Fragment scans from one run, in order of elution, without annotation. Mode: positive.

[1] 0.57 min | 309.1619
ProductMz	291.064	276.095	276.065	275.093	274.041	263.067	260.070	259.022	245.044	242.059	232.069	231.067	226.079	225.078	220.035	202.063	182.056	181.051	173.058	170.072	151.042	129.027
height	7	19	7	100	7	6	22	7	5	8	7	45	6	66	10	5	10	93	6	5	8	21

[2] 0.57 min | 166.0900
ProductMz	121.088	120.082	119.073	118.068	107.075	105.071	105.060	104.058	103.056	103.030	93.071	91.056	77.037
height	10	87	11	4	4	4	3	11	100	5	7	13	7

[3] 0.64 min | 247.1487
ProductMz	199.094	189.076	188.074	171.069	170.062	160.080	147.064	146.062	145.084	144.083	144.051	143.074	142.067	140.056	132.084	130.069	128.059	120.082	119.070	118.067	117.057	115.052
height	3	4	26	3	26	9	6	100	10	30	3	21	9	3	2	3	2	3	6	42	4	7

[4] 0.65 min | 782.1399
ProductMz	623.026	622.029	161.109	146.087	145.086	144.082	143.076	115.053
height	3	19	11	1	12	100	1	1

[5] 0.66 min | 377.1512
ProductMz	377.147	360.131	336.170	335.167	333.154	331.218	311.116	244.089	243.089	218.097	218.076	216.078	207.088	200.081	191.108	173.094	172.087	165.002	144.078	133.974	115.958	107.089
height	19	4	3	6	6	5	3	9	100	3	4	15	3	7	3	5	18	4	12	5	5	3

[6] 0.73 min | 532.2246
ProductMz	532.223	475.146	474.147	473.144	473.082	402.034	383.120	342.109	319.079	310.081	299.047	297.112	293.081	276.094	275.092	275.057	265.087	263.094	261.080	237.094	231.070	143.038
height	8	7	22	100	5	4	5	5	8	4	3	4	6	7	13	3	11	4	4	4	6	4

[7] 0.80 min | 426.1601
ProductMz	424.151	408.144	390.130	332.239	322.132	303.113	302.109	299.140	285.106	284.096	272.093	270.161	260.093	259.080	256.042	254.081	249.081	242.082	199.026	193.070	149.062	136.076
height	22	100	55	16	35	15	39	19	82	35	53	16	55	21	20	45	16	60	16	15	30	18

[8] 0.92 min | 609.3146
ProductMz	609.312	120.083
height	100	4

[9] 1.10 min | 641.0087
ProductMz	639.346	622.022	603.035	602.023	601.949	582.019	561.997	541.984	540.001	518.993	517.997	475.115	435.989	393.967	269.926	181.047	174.044
height	4	4	10	100	6	6	6	5	9	5	17	5	4	9	4	4	5

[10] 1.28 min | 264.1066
ProductMz	264.103	236.105	235.097	220.082	219.074	182.054	167.029	137.045
height	100	12	7	6	8	14	6	5

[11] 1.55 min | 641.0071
ProductMz	641.001	637.976	619.964	604.020	603.027	602.942	602.024	601.946	582.025	562.013	542.033	541.986	540.006	521.996	520.008	518.005	455.985	331.966	329.008	318.809	301.082	163.018
height	6	12	7	7	18	6	100	6	13	10	5	8	11	7	6	10	12	8	6	6	7	5

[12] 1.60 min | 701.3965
ProductMz	701.395	644.016	624.038	623.035	582.022	533.169	434.989	388.154	339.320	181.051	163.060
height	100	9	3	4	3	3	3	3	3	4	3

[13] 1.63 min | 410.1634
ProductMz	410.160	393.147	392.149	375.154	374.138	359.244	340.219	339.219	286.108	285.099	284.091	274.107	273.099	272.098	268.094	267.091	259.089	254.087	243.075	202.002	168.986	120.077
height	100	9	42	3	20	4	3	13	7	33	4	5	11	12	4	5	7	8	3	3	3	4

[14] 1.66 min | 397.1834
ProductMz	393.968	373.965	355.962	353.958	352.173	351.170	339.224	290.930	248.100	247.938	221.108	204.975	191.089	190.086	182.051	144.079	133.970	131.975	131.075	118.068	115.960	113.963
height	13	11	6	12	27	74	6	7	7	12	10	9	20	100	8	7	26	9	10	30	17	8

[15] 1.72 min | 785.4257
ProductMz	785.417	622.026	392.996
height	100	4	3

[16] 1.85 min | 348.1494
ProductMz	305.106	244.094	243.079	242.106	187.021	144.052	137.066	136.063	114.107	107.051
height	6	5	5	27	4	4	9	100	5	44

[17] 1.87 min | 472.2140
ProductMz	472.210	335.171	334.131	293.148	286.145	230.108	199.077	197.110	196.109	184.107	179.102	178.098	161.096	160.086	149.964	111.078	110.074	86.097
height	14	3	4	4	3	5	3	14	100	11	12	67	3	4	3	4	11	3

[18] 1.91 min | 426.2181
ProductMz	426.214	391.199	305.156	288.097	267.114	261.127	231.071	213.092	207.058	201.047	183.080	181.039	89.063
height	100	45	26	28	26	48	30	37	35	31	32	30	29

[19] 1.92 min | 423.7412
ProductMz	380.242	375.199	349.185	331.217	331.177	306.123	305.170	303.143	295.199	287.152	277.094	251.081	244.066	233.071	223.091	222.099	217.110	207.048	202.106	151.037	149.961	148.067
height	40	44	76	73	46	40	51	65	42	55	59	100	52	51	53	38	66	40	61	38	42	40

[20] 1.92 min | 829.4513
ProductMz	829.442	622.031	535.026	378.994	138.068
height	100	3	3	3	3

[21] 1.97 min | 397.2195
ProductMz	393.967	373.968	339.217	337.203	331.956	288.931	287.943	279.026	273.131	272.129	257.117	247.937	213.111	212.109	198.086	178.087	175.983	151.984	150.092	133.972	115.962	89.059
height	6	5	4	6	4	4	4	4	14	100	4	7	5	6	4	4	6	15	7	18	13	5

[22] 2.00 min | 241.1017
ProductMz	200.092	199.087	183.082	182.081	181.078	180.070	155.061	154.067	153.051	131.072	116.069
height	12	88	4	13	100	5	7	38	4	3	3

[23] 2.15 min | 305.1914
ProductMz	245.167	232.139	227.894	217.170	203.119	181.107	180.104	167.098	166.089	162.104	148.078	139.093	138.093	134.098	124.075	122.119	121.089	120.083	108.083	106.070	96.039	93.073
height	16	4	4	5	5	13	100	8	5	5	5	4	18	5	24	4	20	18	11	8	4	4

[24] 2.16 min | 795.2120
ProductMz	729.928	711.946	711.914	655.269	539.997	527.752	464.220	443.205	415.206	400.198	382.183	322.155	311.138	310.141	280.144	264.145	263.142	210.104	209.105	166.088	156.090	110.073
height	16	9	10	10	8	9	12	8	8	13	9	10	8	18	7	22	100	7	14	7	8	36

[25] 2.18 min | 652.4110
ProductMz	652.403	635.391	634.393	622.029	602.019	594.377	593.384	592.387	575.375	574.378	563.352	546.354	545.346	451.122	436.274	435.268	273.213	256.213	255.213	165.094	161.099	121.067
height	45	7	28	6	6	5	37	100	5	22	6	9	25	6	6	18	10	9	31	13	9	6

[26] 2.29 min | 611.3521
ProductMz	611.344	593.348	487.263	486.261	486.136	472.278	471.270	470.266	470.190	470.133	415.187	346.186	345.181	345.123	344.173	343.166	331.178	327.161	319.171	303.174	180.102	166.087
height	70	4	15	79	3	6	38	100	6	5	3	17	97	4	4	6	3	4	4	4	8	14

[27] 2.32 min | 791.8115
ProductMz	764.356	656.274	655.295	528.247	492.237	464.220	444.207	422.184	415.201	382.178	367.161	350.145	311.135	310.139	264.148	263.141	253.095	235.119	213.089	155.082	120.082	110.072
height	8	8	10	8	10	14	7	7	14	14	12	17	23	20	20	100	8	13	13	11	9	41

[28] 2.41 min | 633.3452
ProductMz	633.341	631.829	630.833	630.334	608.828	512.235	510.226	481.255	469.255	437.238	393.207	349.182	344.172	343.166	337.210	305.159	303.151	287.154	271.146	217.109	177.114	173.075
height	76	4	11	8	4	24	4	9	21	10	6	5	100	31	5	7	4	8	4	7	8	5

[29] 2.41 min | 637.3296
ProductMz	637.323	634.857	634.345	633.840	602.018	513.244	512.237	471.257	470.259	469.255	468.252	396.226	381.120	346.181	345.179	344.173	344.100	343.167	329.144	285.160	271.143
height	24	2	1	2	3	4	10	1	7	15	3	2	2	2	22	100	2	39	1	2	3

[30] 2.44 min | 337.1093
ProductMz	286.130	285.124	258.129	257.130	257.072	244.117	243.114	242.106	241.101	240.105	230.137	229.132	228.095	227.080	216.116	215.111	214.076	213.068	212.110	201.144	179.056	138.088
height	12	62	20	100	7	17	34	8	10	9	8	19	11	8	12	8	7	8	14	8	7	7

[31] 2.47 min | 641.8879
ProductMz	639.990	637.977	622.028	603.022	602.026	582.017	540.001	481.264	477.228	455.984	437.237	393.204	349.184	347.131	306.167	305.155	199.092	177.117	175.130	133.088	131.042	87.045
height	8	8	10	15	100	18	9	17	9	10	15	14	15	9	8	14	10	11	8	28	8	11

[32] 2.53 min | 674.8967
ProductMz	565.277	525.289	521.273	481.260	461.227	437.236	393.211	349.166	331.177	305.159	287.154	261.136	257.127	243.127	229.152	217.103	205.084	185.098	148.081	137.062	133.084	89.062
height	24	62	24	59	25	49	100	30	24	39	26	72	23	25	23	34	59	21	22	29	79	53

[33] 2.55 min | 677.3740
ProductMz	677.366	675.363	674.860	674.343	659.325	547.276	525.290	482.261	481.255	437.231	393.208	349.184	305.158	287.153	261.132	253.133	243.117	217.107	177.109	175.105	139.039	133.068
height	100	7	11	12	4	4	11	6	12	12	10	14	13	8	11	4	4	4	5	5	4	7

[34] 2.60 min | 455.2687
ProductMz	393.110	377.121	377.093	375.100	333.091	331.185	330.182	289.165	288.171	271.143	271.112	257.049	253.133	233.075	229.053	227.099	225.139	179.087	178.086	165.103	151.097	87.047
height	20	8	7	9	6	21	100	6	34	40	6	15	9	6	18	7	8	8	9	7	10	8

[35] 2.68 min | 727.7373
ProductMz	674.699	622.021	587.610	509.118	506.274	349.148	293.100	289.194	262.123	245.122	242.152	230.077	226.119	215.141	213.054	188.149	187.146	142.122	136.078	133.089	120.080	86.096
height	6	9	7	8	6	9	7	6	9	7	7	7	6	9	9	15	100	6	16	7	7	8

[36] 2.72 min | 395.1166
ProductMz	395.114	378.150	378.110	377.103	377.059	375.082	283.060	271.062	270.049	269.052	259.097	258.048	257.046	246.050	245.047	241.093	229.054	159.072	145.075	134.070	133.066	120.085
height	2	2	6	31	3	3	3	2	5	6	2	19	100	4	26	2	3	2	3	4	4	2

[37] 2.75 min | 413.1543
ProductMz	413.149	369.156	368.147	367.144	339.228	322.044	314.212	311.059	299.051	294.111	289.099	276.108	262.106	261.105	251.080	248.111	230.082	215.138	146.062	133.054	121.028	107.050
height	94	9	29	100	3	3	3	2	3	7	3	3	7	18	3	7	3	3	3	3	3	18

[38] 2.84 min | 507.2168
ProductMz	402.205	303.122	286.118	285.113	245.133	232.117	231.114	215.091	214.087	196.076	188.072	185.111	180.105	168.086	165.056	159.102	158.098	154.054	146.060	133.087	133.066	132.082
height	5	5	6	30	4	6	53	9	63	8	38	5	5	16	43	16	100	5	6	5	21	4

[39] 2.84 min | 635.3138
ProductMz	635.305	576.387	512.218	511.221	511.181	510.223	510.148	508.211	439.191	439.145	409.140	343.130	256.121	236.109	227.106	183.118	167.074	151.074	107.050	91.057	89.056	86.102
height	27	11	4	27	10	100	4	5	4	7	5	34	4	5	5	4	4	5	5	4	4	5

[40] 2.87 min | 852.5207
ProductMz	852.512	852.345	852.294
height	100	1	1

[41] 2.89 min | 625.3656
ProductMz	623.031	622.029	594.336	593.332	558.016	541.009	540.006	478.989	477.989	475.994	469.252	468.249	455.988	415.972	413.977	393.972	351.963	344.173	343.164	331.954	301.156	289.946
height	30	100	2	4	5	4	15	2	6	4	3	8	3	2	2	4	1	4	1	2	1	1

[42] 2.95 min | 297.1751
ProductMz	286.164	285.160	283.143	272.151	271.146	270.139	269.130	227.156	226.153	225.141	213.139	212.132	211.124	198.116	180.103	178.089	166.087	164.072	136.078	126.093	124.078	110.063
height	13	100	10	12	17	15	10	9	9	24	10	25	40	7	21	14	18	32	12	10	16	7

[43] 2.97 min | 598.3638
ProductMz	598.357	596.352	595.349	473.273	472.271	471.268	470.265	347.187	346.184	345.181	344.173	327.172	303.171	285.161	180.103	167.091	166.088	126.092
height	2	55	57	2	12	65	100	4	28	72	2	1	2	2	3	1	7	3

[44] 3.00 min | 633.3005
ProductMz	633.294	622.023	596.357	595.346	527.225	526.232	524.191	510.214	509.215	508.212	470.262	464.218	402.141	401.141	401.069	399.099	383.129	348.107	346.200	345.183	315.066	203.034
height	44	11	7	15	8	12	9	7	22	100	17	6	20	87	7	5	44	5	5	18	4	4

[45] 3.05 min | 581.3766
ProductMz	581.372	579.271	458.298	457.291	456.286	456.211	430.105	332.216	331.202	303.165	299.104	289.195	247.092	203.044	193.048	183.116	180.103	173.128	166.122	152.108	126.092	97.066
height	34	4	8	29	100	6	4	4	47	4	3	4	3	3	3	4	11	6	3	9	4	3

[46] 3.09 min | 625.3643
ProductMz	623.032	622.029	594.339	593.333	559.022	558.018	541.007	540.006	478.992	477.990	475.994	469.254	468.248	455.988	415.973	413.978	393.972	344.173	343.167	331.954	301.157	289.943
height	31	100	2	6	1	4	4	15	2	6	3	3	8	3	2	2	3	4	1	2	1	1

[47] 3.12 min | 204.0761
ProductMz	200.026	197.086	195.067	194.064	191.010	189.032	189.011	179.071	178.064	177.063	175.035	173.014	168.078	168.052	167.073	166.066	153.067	152.066	149.014	139.055	126.045	115.056
height	17	17	27	29	21	30	21	24	30	19	38	36	24	17	100	42	24	29	32	18	25	17

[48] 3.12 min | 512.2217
ProductMz	512.216	466.213	403.069	396.154	395.140	393.182	369.158	368.145	367.145	357.150	339.156	283.108	261.109	250.121	248.108	237.118	236.110	196.102	177.058	147.118	120.046	107.051
height	27	4	5	6	11	5	7	26	100	5	4	5	9	14	4	4	6	4	4	4	6	8

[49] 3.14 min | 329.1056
ProductMz	311.092	241.052	239.122	227.032	218.051	207.056	193.087	192.038	191.036	163.041	161.135	138.021	135.032	133.066
height	16	4	4	5	6	5	5	12	100	6	4	5	7	15

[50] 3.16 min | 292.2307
ProductMz	292.226	275.220	274.219	274.162	249.071	247.230	246.222	210.185	190.163	176.144	168.106	164.140	163.137	150.089	134.096	133.018	121.087	120.081	108.081	107.074	97.066	91.057
height	100	19	75	2	2	4	16	3	4	11	3	3	15	3	3	2	5	15	4	3	2	3

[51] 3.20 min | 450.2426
ProductMz	450.240	448.345	432.335	431.336	430.330	429.319	327.159	326.157	325.154	310.132	293.133	273.222	266.137	265.136	255.213	251.115	250.108	237.106	161.132	140.110	128.071	100.077
height	4	2	6	30	79	4	3	18	100	6	2	6	2	4	7	4	4	2	3	2	8	2

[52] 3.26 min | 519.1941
ProductMz	519.192	503.171	475.193	474.188	473.185	453.857	414.159	413.158	402.167	401.163	400.152	382.148	374.182	372.144	368.138	367.143	356.164	354.148	280.231	261.102	121.030	107.052
height	100	2	3	15	31	2	2	3	2	3	5	2	3	2	2	10	2	4	2	3	2	5

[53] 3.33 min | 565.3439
ProductMz	563.352	548.332	547.330	442.267	441.262	440.257	424.251	423.249	422.244	412.260	394.173	317.171	316.172	315.171	300.181	299.169	288.177	287.178	287.137	286.167	267.113	255.151
height	11	9	17	11	23	14	7	34	75	34	7	7	35	100	11	6	6	19	6	6	6	22

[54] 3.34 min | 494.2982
ProductMz	456.107	439.240	416.340	415.336	414.336	412.329	397.327	396.329	369.334	368.331	346.164	315.132	274.229	273.230	255.216	205.088	203.106	189.129	162.132	129.103	123.074	117.078
height	5	4	6	30	100	9	10	18	5	8	4	5	11	9	8	7	5	5	6	6	5	5

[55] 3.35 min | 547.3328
ProductMz	547.328	424.253	423.248	422.243	421.231	420.221	300.179	299.171	298.167	298.087	297.161	283.144	273.155	272.153	271.144	255.149	239.156	238.145	225.138	213.138	180.103	126.094
height	32	5	17	55	2	2	2	25	100	1	37	3	5	32	9	2	2	1	5	1	3	4

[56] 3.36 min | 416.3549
ProductMz	416.352	414.336	339.095	313.178	293.186	281.226	255.215	245.157	234.089	233.167	227.137	175.031	169.116	169.102	168.103	161.132	150.094	147.120	134.092	131.040	109.102	86.077
height	100	11	5	5	4	6	4	4	4	4	4	4	6	4	13	6	9	5	4	5	5	4

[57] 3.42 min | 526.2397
ProductMz	480.224	444.373	396.140	395.138	369.159	368.149	367.144	296.129	291.134	276.108	262.107	261.105	251.123	238.122	237.115	236.109	227.101	179.064	169.095	121.100	120.084	107.051
height	9	4	4	17	6	19	100	4	6	5	4	6	4	4	5	13	8	4	4	5	8	19

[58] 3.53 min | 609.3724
ProductMz	609.374	485.287	484.281	484.217	483.153	482.139	426.269	360.201	359.198	358.188	341.183	303.167	299.139	283.049	257.126	223.068	194.115	182.085	180.103	136.113	129.104	123.039
height	55	37	100	5	5	18	5	18	77	5	5	5	5	6	5	5	5	5	51	7	5	5

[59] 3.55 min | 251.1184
ProductMz	211.037	194.048	184.047	183.052	182.050	167.027	166.029	165.024	152.058	149.994	140.026	135.057	134.047	131.993	115.965	109.051	108.039	107.049
height	2	7	10	7	100	7	3	20	8	2	2	3	42	2	2	4	3	3

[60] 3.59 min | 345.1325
ProductMz	345.135	261.044	260.036	218.028	204.049	203.045	202.995	202.051	201.048	201.005	199.031	195.099	194.100	193.079	191.043	186.059	181.092	167.083	166.078	165.073	151.054	105.034
height	6	3	6	3	4	31	3	19	100	4	3	3	15	3	4	3	3	9	47	34	2	4

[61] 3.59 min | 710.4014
ProductMz	708.406	708.310	707.433	707.272	622.033	586.311	585.310	461.229	460.217	459.211	434.134	429.177	343.167	295.144	293.127	271.088	263.148	251.097	181.049	180.105	172.071	133.107
height	32	11	18	11	10	35	100	12	28	13	9	10	24	11	39	10	9	10	9	12	10	10

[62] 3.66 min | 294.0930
ProductMz	248.054	222.051	221.056	220.055	213.083	212.071	194.055	192.062	192.024	185.087	184.076	177.013	159.041	156.079	154.066	151.013	150.022	149.016	128.053	122.095	116.056	110.068
height	12	32	10	100	8	7	7	11	7	16	10	7	7	9	6	27	12	82	15	6	9	6

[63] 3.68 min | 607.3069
ProductMz	573.333	572.332	571.326	527.333	462.201	449.263	448.255	447.248	446.241	403.260	402.249	355.135	327.171	324.176	323.171	322.162	321.161	315.171	300.188	278.180	202.088	148.076
height	7	39	100	4	5	13	47	33	44	4	6	4	5	6	22	31	28	4	4	4	5	12

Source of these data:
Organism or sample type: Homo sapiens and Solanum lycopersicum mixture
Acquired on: maXis
Material: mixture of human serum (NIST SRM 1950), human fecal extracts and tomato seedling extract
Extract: 70/30 methanol/water, SPE Oasis HLB
Serum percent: 25
Title: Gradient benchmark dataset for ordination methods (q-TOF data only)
